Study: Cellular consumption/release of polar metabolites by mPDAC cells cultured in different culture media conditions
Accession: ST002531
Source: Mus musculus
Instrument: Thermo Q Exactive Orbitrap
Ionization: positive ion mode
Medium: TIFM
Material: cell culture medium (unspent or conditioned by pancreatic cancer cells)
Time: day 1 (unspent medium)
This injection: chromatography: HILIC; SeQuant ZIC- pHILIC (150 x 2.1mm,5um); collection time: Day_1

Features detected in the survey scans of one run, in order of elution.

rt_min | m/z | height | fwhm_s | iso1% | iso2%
8.48 | 221.126 | 7.4e5 | 17 | - | -
8.48 | 148.043 | 5.9e5 | 12 | - | -
8.48 | 523.467 | 4.3e5 | 12 | - | -
8.48 | 638.342 | 2.7e5 | 7 | - | -
8.48 | 158.611 | 2.6e5 | 11 | - | -
8.48 | 271.362 | 2.6e5 | 10 | - | -
8.48 | 109.809 | 2.6e5 | 10 | - | -
8.48 | 506.434 | 2.5e5 | 7 | - | -
8.48 | 301.951 | 2.4e5 | 14 | - | -
8.48 | 108.151 | 2.3e5 | 12 | - | -
8.48 | 133.073 | 2.3e5 | 13 | - | -
8.48 | 312.403 | 2.3e5 | 17 | - | -
8.48 | 115.984 | 2.2e5 | 8 | - | -
8.48 | 360.177 | 2.1e5 | 13 | - | -
8.48 | 117.451 | 2.1e5 | 15 | - | -
8.48 | 96.145 | 2.0e5 | 14 | - | -
8.48 | 82.647 | 1.9e5 | 15 | - | -
8.48 | 119.963 | 1.7e5 | 7 | - | -
8.48 | 74.223 | 1.7e5 | 15 | - | -
8.48 | 87.603 | 1.7e5 | 17 | - | -
8.48 | 136.043 | 1.7e5 | 13 | - | -
8.48 | 90.042 | 1.7e5 | 15 | - | -
8.48 | 78.775 | 1.7e5 | 14 | - | -
8.48 | 98.837 | 1.6e5 | 12 | - | -
8.50 | 638.006 | 7.4e5 | 13 | - | -
8.50 | 424.006 | 4.7e5 | 13 | - | -
8.50 | 523.457 | 3.7e5 | 15 | - | -
8.50 | 586.859 | 3.2e5 | 15 | - | -
8.50 | 85.029 | 3.2e5 | 11 | - | -
8.50 | 250.890 | 3.1e5 | 13 | - | -
8.50 | 138.045 | 3.0e5 | 13 | - | -
8.50 | 264.963 | 2.8e5 | 8 | - | -
8.50 | 168.776 | 2.6e5 | 13 | - | -
8.50 | 294.448 | 2.6e5 | 15 | - | -
8.50 | 104.427 | 2.5e5 | 12 | - | -
8.50 | 93.019 | 2.4e5 | 11 | - | -
8.50 | 206.077 | 2.3e5 | 8 | - | -
8.50 | 89.217 | 2.3e5 | 15 | - | -
8.50 | 79.115 | 2.2e5 | 10 | - | -
8.50 | 107.608 | 2.2e5 | 14 | - | -
8.50 | 261.061 | 2.1e5 | 8 | - | -
8.50 | 115.953 | 2.0e5 | 12 | - | -
8.52 | 159.558 | 4.3e5 | 11 | - | -
8.52 | 341.050 | 4.1e5 | 17 | - | -
8.52 | 753.781 | 3.8e5 | 11 | - | -
8.52 | 384.158 | 3.5e5 | 6 | - | -
8.52 | 662.504 | 3.5e5 | 8 | - | -
8.52 | 92.482 | 2.8e5 | 13 | - | -
8.52 | 155.107 | 2.6e5 | 15 | - | -
8.52 | 195.122 | 2.5e5 | 62 | - | -
8.52 | 232.648 | 2.5e5 | 13 | - | -
8.52 | 86.420 | 2.3e5 | 13 | - | -
8.52 | 149.337 | 2.1e5 | 18 | - | -
8.52 | 227.563 | 1.9e5 | 15 | - | -
8.52 | 74.205 | 1.8e5 | 14 | - | -
8.54 | 463.943 | 1.9e5 | 10 | - | -
8.54 | 150.225 | 1.8e5 | 15 | - | -
8.54 | 85.211 | 1.6e5 | 14 | - | -
8.56 | 162.081 | 4.0e5 | 7 | - | -
8.56 | 342.204 | 2.2e5 | 7 | - | -
8.56 | 400.245 | 2.0e5 | 12 | - | -
8.56 | 109.254 | 1.1e5 | 7 | - | -
8.58 | 295.173 | 3.2e5 | 11 | - | -
8.58 | 159.501 | 3.0e5 | 7 | - | -
8.60 | 156.077 | 5.8e5 | 37 | - | -
8.60 | 223.158 | 4.0e5 | 39 | - | -
8.62 | 145.106 | 5.0e5 | 13 | - | -
8.62 | 372.292 | 2.6e5 | 14 | - | -
8.62 | 163.054 | 2.1e5 | 22 | - | -
8.62 | 240.176 | 1.9e5 | 7 | - | -
8.62 | 203.053 | 1.0e5 | 10 | - | -
8.64 | 448.195 | 3.6e5 | 12 | 24 | -
8.64 | 330.171 | 1.9e5 | 8 | - | -
8.64 | 335.021 | 1.7e5 | 7 | - | -
8.64 | 230.140 | 1.3e5 | 29 | - | -
8.66 | 173.066 | 8.1e5 | 12 | - | -
8.66 | 170.067 | 6.6e5 | 12 | - | -
8.66 | 313.177 | 2.1e5 | 28 | - | -
8.66 | 186.650 | 1.6e5 | 8 | - | -
8.66 | 120.066 | 1.5e5 | 8 | - | -
8.66 | 336.327 | 1.2e5 | 26 | - | -
8.66 | 299.204 | 9.8e4 | 6 | - | -
8.66 | 285.225 | 9.4e4 | 7 | - | -
8.66 | 356.373 | 8.3e4 | 30 | - | -
8.66 | 89.079 | 8.3e4 | 19 | - | -
8.66 | 212.150 | 7.3e4 | 22 | - | -
8.68 | 180.116 | 3.5e5 | 13 | - | -
8.68 | 185.129 | 1.7e5 | 23 | - | -
8.68 | 173.075 | 1.3e5 | 10 | - | -
8.68 | 526.433 | 7.5e4 | 18 | - | -
8.68 | 240.171 | 6.0e4 | 12 | - | -
8.68 | 89.071 | 5.6e4 | 26 | - | -
8.68 | 208.128 | 5.3e4 | 32 | - | -
8.68 | 106.046 | 4.4e4 | 19 | - | -
8.68 | 234.186 | 4.3e4 | 11 | - | -
8.70 | 193.053 | 7.1e5 | 12 | - | -
8.70 | 149.027 | 4.3e5 | 12 | - | -
8.70 | 188.036 | 3.3e5 | 13 | - | -
8.70 | 145.098 | 3.0e5 | 22 | - | -
8.70 | 424.006 | 1.8e5 | 5 | - | -
8.70 | 172.070 | 1.4e5 | 10 | - | -
8.70 | 100.112 | 1.3e5 | 22 | - | -
8.70 | 243.110 | 1.1e5 | 10 | - | -
8.70 | 170.118 | 8.0e4 | 8 | - | -
8.70 | 184.064 | 7.8e4 | 13 | - | -
8.70 | 217.119 | 7.4e4 | 10 | - | -
8.70 | 199.108 | 7.3e4 | 36 | - | -
8.70 | 150.059 | 7.2e4 | 19 | - | -
8.70 | 174.149 | 5.8e4 | 36 | - | -
8.70 | 173.129 | 5.8e4 | 36 | - | -
8.70 | 424.364 | 4.9e4 | 29 | - | -
8.70 | 74.024 | 4.6e4 | 6 | - | -
8.72 | 154.044 | 9.5e5 | 13 | - | -
8.72 | 254.164 | 7.4e5 | 13 | - | -
8.72 | 152.048 | 3.5e5 | 54 | - | -
8.72 | 171.078 | 1.2e5 | 7 | - | -
8.72 | 173.093 | 9.2e4 | 17 | - | -
8.72 | 136.062 | 7.2e4 | 11 | - | -
8.72 | 149.024 | 6.9e4 | 23 | - | -
8.72 | 213.160 | 6.8e4 | 20 | - | -
8.72 | 391.962 | 6.8e4 | 8 | - | -
8.72 | 186.149 | 6.8e4 | 10 | - | -
8.72 | 210.088 | 6.4e4 | 19 | - | -
8.74 | 143.082 | 5.0e5 | 16 | - | -
8.74 | 261.139 | 1.3e5 | 19 | - | -
8.74 | 167.053 | 9.8e4 | 10 | - | -
8.74 | 440.386 | 8.0e4 | 32 | - | -
8.74 | 76.031 | 7.6e4 | 7 | - | -
8.74 | 74.060 | 6.5e4 | 22 | - | -
8.74 | 186.088 | 6.4e4 | 18 | - | -
8.74 | 144.928 | 6.0e4 | 11 | - | -
8.74 | 79.990 | 6.0e4 | 16 | - | -
8.74 | 149.111 | 5.7e4 | 12 | - | -
8.76 | 252.140 | 2.2e5 | 14 | - | -
8.76 | 384.323 | 1.1e5 | 41 | - | -
8.76 | 130.062 | 5.5e4 | 22 | - | -
8.76 | 246.171 | 5.4e4 | 17 | - | -
8.76 | 145.986 | 5.3e4 | 14 | - | -
8.76 | 600.850 | 5.1e4 | 14 | - | -
8.76 | 294.207 | 4.7e4 | 31 | - | -
8.78 | 150.113 | 1.2e5 | 45 | - | -
8.78 | 424.047 | 1.0e5 | 8 | - | -
8.78 | 213.124 | 8.2e4 | 17 | - | -
8.78 | 105.068 | 8.0e4 | 8 | - | -
8.78 | 243.128 | 6.4e4 | 11 | - | -
8.78 | 180.103 | 6.1e4 | 16 | - | -
8.78 | 118.082 | 6.0e4 | 24 | - | -
8.78 | 234.919 | 5.5e4 | 13 | - | -
8.78 | 680.481 | 5.1e4 | 36 | - | -
8.78 | 103.956 | 4.9e4 | 7 | - | -
8.78 | 316.189 | 4.7e4 | 14 | - | -
8.78 | 286.734 | 4.2e4 | 8 | - | -
8.78 | 293.223 | 4.0e4 | 17 | - | -
8.78 | 202.108 | 3.9e4 | 29 | - | -
8.78 | 144.066 | 3.9e4 | 5 | - | -
8.78 | 278.904 | 3.8e4 | 8 | - | -
8.80 | 147.081 | 5.1e4 | 12 | - | -
8.80 | 152.102 | 3.9e4 | 12 | - | -
8.82 | 193.134 | 1.9e5 | 44 | - | -
8.82 | 234.118 | 1.4e5 | 10 | - | -
8.82 | 122.027 | 1.3e5 | 16 | - | -
8.82 | 148.061 | 7.1e4 | 18 | - | -
8.82 | 266.127 | 6.5e4 | 12 | - | -
8.82 | 350.327 | 6.3e4 | 13 | - | -
8.82 | 247.130 | 6.2e4 | 11 | - | -
8.82 | 198.191 | 6.2e4 | 12 | - | -
8.82 | 92.071 | 5.7e4 | 24 | - | -
8.82 | 159.113 | 5.6e4 | 25 | - | -
8.82 | 211.089 | 5.0e4 | 8 | - | -
8.82 | 169.098 | 4.7e4 | 20 | - | -
8.84 | 168.077 | 2.4e5 | 25 | - | -
8.84 | 217.111 | 1.7e5 | 11 | - | -
8.84 | 211.130 | 1.3e5 | 12 | - | -
8.84 | 174.098 | 9.1e4 | 16 | - | -
8.84 | 129.103 | 8.9e4 | 31 | - | -
8.84 | 319.172 | 6.7e4 | 12 | - | -
8.84 | 203.103 | 5.8e4 | 16 | - | -
8.84 | 399.892 | 5.4e4 | 13 | - | -
8.84 | 330.203 | 4.7e4 | 31 | - | -
8.84 | 166.065 | 4.7e4 | 8 | - | -
8.84 | 163.076 | 4.5e4 | 28 | - | -
8.84 | 140.082 | 4.3e4 | 24 | - | -
8.86 | 180.087 | 1.3e5 | 18 | - | -
8.86 | 136.043 | 1.2e5 | 20 | - | -
8.86 | 189.088 | 9.8e4 | 14 | - | -
8.86 | 220.134 | 8.1e4 | 19 | - | -
8.86 | 192.144 | 6.0e4 | 13 | - | -
8.86 | 154.117 | 5.6e4 | 13 | - | -
8.86 | 211.170 | 3.9e4 | 25 | - | -
8.86 | 284.198 | 3.8e4 | 12 | - | -
8.88 | 289.153 | 3.9e5 | 14 | - | -
8.88 | 150.634 | 1.8e5 | 8 | - | -
8.88 | 158.057 | 1.2e5 | 10 | - | -
8.88 | 272.127 | 6.4e4 | 11 | - | -
8.88 | 228.100 | 6.3e4 | 14 | - | -
8.88 | 292.153 | 5.9e4 | 11 | - | -
8.88 | 220.065 | 4.7e4 | 12 | - | -
8.90 | 300.260 | 2.1e5 | 12 | - | -
8.90 | 357.136 | 1.6e5 | 12 | - | -
8.90 | 172.097 | 9.3e4 | 28 | - | -
8.90 | 197.151 | 8.9e4 | 7 | - | -
8.90 | 280.155 | 8.8e4 | 18 | - | -
8.90 | 298.177 | 4.6e4 | 23 | - | -
8.90 | 75.100 | 4.0e4 | 20 | - | -
8.90 | 134.118 | 3.8e4 | 24 | - | -
8.92 | 212.114 | 1.3e5 | 10 | - | -
8.92 | 263.136 | 1.2e5 | 10 | - | -
8.92 | 288.193 | 4.9e4 | 25 | - | -
8.92 | 156.139 | 4.8e4 | 20 | - | -
8.94 | 253.079 | 1.0e5 | 13 | - | -
8.94 | 213.143 | 5.2e4 | 28 | - | -
8.94 | 162.077 | 4.8e4 | 13 | - | -
8.94 | 289.135 | 4.4e4 | 10 | - | -
8.94 | 127.922 | 4.2e4 | 20 | - | -
8.94 | 258.182 | 3.9e4 | 21 | - | -
8.96 | 203.016 | 3.2e5 | 11 | - | -
8.96 | 205.069 | 2.1e5 | 13 | 12 | -
8.96 | 226.108 | 9.8e4 | 29 | - | -
8.96 | 260.975 | 8.4e4 | 8 | - | -
8.96 | 186.113 | 4.3e4 | 14 | - | -
8.96 | 686.200 | 4.0e4 | 14 | - | -
8.96 | 553.826 | 3.9e4 | 6 | - | -
8.96 | 262.972 | 3.8e4 | 6 | - | -
8.98 | 320.167 | 5.9e5 | 12 | - | -
8.98 | 238.993 | 1.9e5 | 8 | - | -
8.98 | 226.181 | 9.6e4 | 31 | - | -
8.98 | 162.098 | 8.0e4 | 6 | - | -
8.98 | 161.097 | 7.7e4 | 35 | - | -
8.98 | 240.990 | 6.8e4 | 10 | - | -
8.98 | 424.014 | 6.4e4 | 7 | - | -
8.98 | 480.956 | 4.6e4 | 6 | - | -
8.98 | 335.023 | 4.1e4 | 8 | - | -
9.00 | 687.203 | 2.3e5 | 14 | - | -
9.00 | 337.136 | 7.3e4 | 11 | - | -
9.00 | 213.095 | 7.3e4 | 30 | - | -
9.00 | 376.899 | 5.9e4 | 13 | - | -
9.00 | 302.157 | 5.1e4 | 11 | - | -
9.00 | 163.110 | 4.7e4 | 8 | - | -
9.00 | 141.034 | 4.1e4 | 13 | - | -
9.00 | 419.317 | 3.9e4 | 10 | - | -
9.02 | 181.034 | 1.5e5 | 8 | - | -
9.02 | 131.082 | 8.2e4 | 20 | - | -
9.02 | 302.137 | 8.1e4 | 11 | - | -
9.02 | 724.976 | 6.6e4 | 8 | - | -
9.02 | 319.164 | 5.7e4 | 7 | - | -
9.04 | 716.026 | 2.0e5 | 17 | - | -
9.04 | 720.020 | 2.0e5 | 18 | - | -
9.04 | 159.052 | 1.5e5 | 12 | - | -
9.04 | 176.078 | 1.0e5 | 7 | - | -
9.04 | 260.115 | 6.0e4 | 10 | - | -
9.04 | 583.174 | 5.4e4 | 13 | - | -
9.04 | 718.985 | 4.0e4 | 8 | - | -
9.04 | 188.446 | 3.9e4 | 12 | - | -
9.06 | 718.023 | 2.6e5 | 18 | - | -
9.06 | 714.029 | 9.8e4 | 17 | - | -
9.06 | 265.160 | 5.7e4 | 14 | - | -
9.06 | 203.115 | 5.2e4 | 17 | - | -
9.08 | 362.085 | 1.0e5 | 12 | - | -
9.08 | 499.058 | 5.8e4 | 12 | - | -
9.08 | 343.006 | 4.9e4 | 14 | - | -
9.10 | 353.234 | 1.2e5 | 14 | - | -
9.10 | 226.069 | 7.7e4 | 11 | - | -
9.10 | 497.061 | 4.8e4 | 8 | - | -
9.10 | 877.070 | 4.5e4 | 10 | 65 | -
9.12 | 709.074 | 5.8e5 | 13 | 11 | -
9.12 | 338.051 | 1.1e5 | 13 | - | -
9.12 | 873.077 | 1.0e5 | 10 | - | -
9.12 | 552.062 | 7.4e4 | 10 | - | -
9.12 | 336.054 | 6.1e4 | 13 | - | -
9.12 | 607.059 | 5.5e4 | 8 | - | -
9.12 | 79.007 | 4.7e4 | 11 | - | -
9.14 | 717.062 | 6.3e5 | 13 | 9 | 49
9.14 | 707.077 | 1.6e5 | 13 | - | -
9.14 | 130.050 | 1.5e5 | 19 | - | -
9.14 | 721.056 | 1.1e5 | 13 | - | -
9.14 | 340.048 | 8.9e4 | 11 | - | -
9.14 | 313.984 | 8.0e4 | 11 | - | -
9.14 | 179.041 | 5.9e4 | 6 | - | -
9.14 | 79.229 | 5.4e4 | 12 | - | -
9.14 | 79.451 | 4.4e4 | 8 | - | -
9.16 | 876.071 | 7.4e4 | 7 | - | -
9.16 | 872.077 | 7.2e4 | 11 | - | -
9.16 | 875.074 | 6.9e4 | 11 | - | -
9.16 | 446.055 | 5.8e4 | 8 | - | -
9.16 | 554.058 | 5.7e4 | 10 | - | -
9.16 | 871.079 | 5.1e4 | 6 | - | -
9.16 | 444.058 | 3.9e4 | 13 | - | -
9.18 | 724.014 | 6.4e4 | 13 | - | -
9.18 | 551.064 | 6.3e4 | 7 | - | -
9.18 | 247.141 | 5.7e4 | 11 | - | -
9.18 | 553.061 | 4.9e4 | 11 | - | -
9.20 | 182.034 | 5.9e4 | 18 | - | -
9.20 | 100.076 | 5.4e4 | 32 | - | -
9.20 | 198.011 | 5.3e4 | 17 | - | -
9.20 | 214.181 | 4.1e4 | 34 | - | -
9.22 | 220.119 | 1.8e5 | 9 | - | -
9.22 | 722.018 | 1.3e5 | 18 | - | -
9.22 | 153.078 | 7.8e4 | 9 | - | -
9.22 | 218.103 | 5.0e4 | 11 | - | -
9.22 | 151.087 | 3.9e4 | 24 | - | -
9.24 | 227.125 | 5.0e5 | 8 | - | -
9.24 | 301.076 | 2.2e5 | 11 | - | -
9.24 | 261.122 | 1.9e5 | 9 | - | -
9.24 | 135.067 | 1.5e5 | 12 | - | -
9.24 | 236.105 | 1.5e5 | 8 | - | -
9.24 | 139.087 | 1.1e5 | 8 | - | -
9.24 | 308.092 | 1.1e5 | 7 | - | -
9.24 | 380.049 | 9.8e4 | 8 | - | -
9.24 | 168.069 | 9.1e4 | 5 | - | -
9.24 | 226.108 | 8.8e4 | 7 | - | -
9.24 | 131.163 | 8.2e4 | 37 | - | -
9.24 | 250.989 | 8.0e4 | 7 | - | -
9.24 | 482.407 | 5.2e4 | 37 | - | -
9.26 | 302.072 | 9.3e5 | 13 | - | -
9.26 | 244.080 | 7.3e5 | 8 | - | -
9.26 | 136.079 | 5.6e5 | 9 | - | -
9.26 | 212.114 | 4.5e5 | 8 | - | -
9.26 | 240.143 | 3.5e5 | 9 | - | -
9.26 | 254.116 | 3.1e5 | 8 | - | -
9.26 | 277.200 | 2.3e5 | 11 | - | -
9.26 | 285.170 | 2.2e5 | 9 | - | -
9.26 | 274.275 | 2.0e5 | 44 | - | -
9.26 | 159.502 | 1.6e5 | 6 | - | -
9.26 | 178.109 | 9.2e4 | 6 | - | -
9.26 | 207.107 | 7.9e4 | 8 | - | -
9.26 | 90.074 | 7.1e4 | 7 | - | -
9.26 | 364.985 | 6.7e4 | 5 | - | -
9.27 | 119.072 | 9.7e5 | 9 | - | -
9.27 | 147.115 | 9.3e5 | 11 | - | -
9.27 | 307.027 | 4.6e5 | 12 | - | -
9.27 | 125.074 | 2.1e5 | 8 | - | -
9.27 | 306.031 | 1.9e5 | 6 | - | -
9.27 | 212.104 | 1.3e5 | 15 | - | -
9.27 | 246.244 | 9.9e4 | 8 | - | -
9.27 | 250.100 | 8.8e4 | 6 | - | -
9.29 | 234.078 | 7.8e5 | 12 | - | -
9.29 | 164.030 | 4.2e5 | 9 | - | -
9.29 | 191.111 | 2.1e5 | 11 | - | -
9.29 | 358.198 | 1.8e5 | 6 | - | -
9.29 | 310.171 | 1.5e5 | 6 | - | -
9.29 | 106.069 | 1.4e5 | 5 | - | -
9.29 | 290.270 | 1.3e5 | 45 | - | -
9.29 | 139.051 | 1.0e5 | 9 | - | -
9.31 | 105.043 | 7.5e5 | 13 | - | -
9.31 | 214.100 | 2.9e5 | 7 | - | -
9.31 | 120.060 | 2.3e5 | 6 | - | -
9.31 | 139.019 | 1.9e5 | 6 | - | -
9.33 | 180.087 | 9.1e5 | 8 | - | -
9.33 | 156.057 | 6.8e5 | 4 | - | -
9.33 | 162.076 | 3.7e5 | 5 | - | -
9.33 | 385.005 | 3.5e5 | 6 | - | -
9.35 | 105.074 | 4.4e5 | 9 | - | -
9.35 | 355.369 | 3.9e5 | 12 | - | -
9.35 | 331.154 | 3.0e5 | 7 | - | -
9.37 | 74.097 | 8.1e5 | 64 | - | -
9.37 | 184.079 | 4.9e5 | 6 | - | -
9.45 | 287.219 | 9.9e5 | 8 | - | -
9.47 | 73.611 | 9.5e5 | 5 | - | -
9.49 | 87.603 | 9.0e5 | 21 | - | -
9.53 | 81.563 | 9.1e5 | 21 | - | -
9.53 | 74.243 | 8.9e5 | 7 | - | -
9.55 | 74.540 | 9.4e5 | 6 | - | -
9.55 | 85.237 | 9.0e5 | 11 | - | -
9.57 | 88.780 | 9.6e5 | 12 | - | -
9.57 | 70.637 | 9.0e5 | 6 | - | -
9.59 | 75.805 | 9.9e5 | 13 | - | -
9.65 | 117.451 | 8.4e5 | 13 | - | -
9.71 | 88.776 | 5.9e5 | 14 | - | -
9.75 | 188.463 | 5.0e5 | 7 | - | -
9.79 | 358.105 | 8.2e5 | 11 | - | -
9.79 | 159.447 | 6.5e5 | 12 | - | -
9.79 | 74.212 | 5.1e5 | 11 | - | -
9.80 | 144.157 | 5.3e5 | 9 | - | -
9.80 | 98.811 | 4.8e5 | 7 | - | -
9.84 | 119.261 | 7.9e5 | 15 | - | -
9.84 | 152.111 | 6.2e5 | 9 | - | -
9.84 | 141.114 | 5.6e5 | 76 | - | -
9.84 | 167.025 | 4.9e5 | 7 | - | -
9.84 | 340.979 | 4.6e5 | 12 | - | -
9.84 | 340.796 | 4.3e5 | 8 | - | -
9.84 | 108.222 | 4.0e5 | 12 | - | -
9.84 | 99.056 | 4.0e5 | 94 | - | -
9.86 | 298.163 | 8.2e5 | 9 | - | -
9.86 | 105.085 | 7.6e5 | 12 | - | -
9.86 | 158.611 | 4.3e5 | 12 | - | -
9.86 | 105.999 | 3.5e5 | 13 | - | -
9.88 | 131.047 | 8.2e5 | 12 | - | -
9.88 | 72.056 | 8.0e5 | 7 | - | -
9.88 | 145.045 | 5.0e5 | 12 | - | -
9.88 | 92.483 | 3.6e5 | 17 | - | -
9.90 | 315.199 | 8.5e5 | 8 | - | -
9.90 | 153.100 | 7.2e5 | 9 | - | -
9.90 | 164.785 | 5.2e5 | 8 | - | -
9.90 | 102.055 | 4.8e5 | 14 | - | -
9.90 | 586.866 | 4.3e5 | 7 | - | -
9.90 | 128.011 | 3.9e5 | 7 | - | -
9.90 | 121.251 | 3.6e5 | 9 | - | -
9.90 | 79.115 | 3.3e5 | 13 | - | -
9.90 | 73.611 | 2.9e5 | 9 | - | -
9.92 | 147.088 | 7.1e5 | 15 | - | -
